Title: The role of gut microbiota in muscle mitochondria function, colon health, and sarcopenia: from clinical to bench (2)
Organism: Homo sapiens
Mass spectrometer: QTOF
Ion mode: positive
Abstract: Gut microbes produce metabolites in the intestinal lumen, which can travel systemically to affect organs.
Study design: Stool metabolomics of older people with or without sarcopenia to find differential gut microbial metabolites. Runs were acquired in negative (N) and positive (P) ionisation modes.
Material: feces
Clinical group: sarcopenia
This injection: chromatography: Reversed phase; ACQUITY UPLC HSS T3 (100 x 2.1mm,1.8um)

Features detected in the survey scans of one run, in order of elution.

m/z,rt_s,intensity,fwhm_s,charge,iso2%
339.156,376,4.1e2,3,-,-
283.190,376,3.9e2,7,-,-
311.222,377,2.7e2,4,-,-
187.064,379,3.2e2,7,-,-
107.070,380,3.3e2,9,-,-
260.258,381,3.2e2,2,-,-
460.377,383,1.2e3,4,1,-
256.264,383,5.1e2,6,-,-
99.980,384,2.8e2,8,-,-
240.987,384,3.5e2,21,-,-
293.172,385,3.0e2,2,-,-
80.948,385,2.8e2,2,-,-
334.294,386,4.2e2,3,-,-
229.139,386,3.7e2,3,-,-
241.179,387,5.7e2,45,-,-
367.208,388,3.9e2,14,-,-
227.164,388,3.2e2,7,-,-
535.268,388,2.7e2,2,-,-
290.269,388,1.0e3,6,-,-
186.119,389,2.8e2,4,-,-
596.350,390,4.6e2,10,-,-
107.070,390,2.9e2,2,-,-
294.137,390,2.7e2,2,-,-
229.140,390,3.1e2,4,-,-
319.189,390,3.1e2,7,-,-
82.998,391,3.0e2,6,-,-
595.347,391,1.3e3,11,-,-
263.162,391,5.8e2,27,-,-
318.228,391,3.5e2,12,-,-
187.064,391,3.1e2,8,-,-
593.331,391,2.8e2,2,-,-
342.228,391,2.6e2,4,-,-
485.267,392,6.0e2,4,-,-
291.194,392,2.4e2,7,-,-
209.154,392,3.7e2,20,-,-
560.383,393,2.5e2,2,-,-
325.200,394,3.5e2,20,-,-
293.172,394,2.9e2,10,-,-
518.834,394,2.4e2,4,-,-
281.173,394,2.9e2,6,-,-
